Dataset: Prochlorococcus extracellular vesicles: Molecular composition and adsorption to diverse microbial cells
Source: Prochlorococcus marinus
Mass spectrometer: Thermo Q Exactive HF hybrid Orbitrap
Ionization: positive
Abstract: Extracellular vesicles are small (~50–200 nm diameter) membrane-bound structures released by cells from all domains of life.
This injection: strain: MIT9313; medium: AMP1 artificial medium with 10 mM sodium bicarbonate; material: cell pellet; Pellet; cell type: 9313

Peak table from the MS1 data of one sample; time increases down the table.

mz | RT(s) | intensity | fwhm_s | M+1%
241.019 | 698 | 2.0e5 | 10 | -
160.108 | 698 | 1.9e5 | 23 | -
231.983 | 698 | 1.1e5 | 9 | -
238.988 | 698 | 1.0e5 | 9 | -
219.989 | 698 | 9.7e4 | 8 | -
242.020 | 698 | 7.7e4 | 10 | -
100.025 | 698 | 5.7e4 | 9 | -
526.030 | 698 | 1.2e5 | 8 | -
222.058 | 698 | 1.0e5 | 14 | -
239.985 | 698 | 9.7e4 | 7 | -
223.987 | 698 | 6.9e4 | 7 | -
99.069 | 698 | 5.7e4 | 82 | -
210.197 | 698 | 5.6e4 | 11 | -
121.076 | 698 | 5.6e4 | 11 | -
312.041 | 699 | 4.9e5 | 10 | -
102.128 | 699 | 4.1e5 | 791 | -
357.056 | 699 | 2.7e5 | 17 | -
339.045 | 699 | 1.4e5 | 17 | -
314.002 | 699 | 1.1e5 | 16 | -
199.006 | 699 | 9.0e4 | 12 | -
270.012 | 699 | 8.4e4 | 11 | -
202.040 | 699 | 6.0e4 | 9 | -
511.162 | 700 | 1.4e5 | 12 | -
186.124 | 700 | 1.2e5 | 30 | -
176.139 | 700 | 1.1e5 | 39 | -
231.116 | 700 | 8.3e4 | 20 | -
251.223 | 700 | 7.1e4 | 8 | -
468.082 | 700 | 6.7e4 | 5 | -
110.009 | 700 | 5.9e4 | 104 | -
298.097 | 700 | 5.6e4 | 6 | -
592.069 | 700 | 5.5e4 | 5 | -
217.130 | 701 | 1.8e5 | 8 | -
229.191 | 701 | 1.4e5 | 46 | -
492.088 | 701 | 7.3e4 | 11 | -
154.027 | 701 | 6.8e4 | 16 | -
153.102 | 701 | 5.9e4 | 18 | -
124.112 | 701 | 5.7e4 | 11 | -
164.093 | 702 | 1.1e5 | 10 | -
103.051 | 702 | 8.8e4 | 21 | -
157.028 | 702 | 6.4e4 | 19 | -
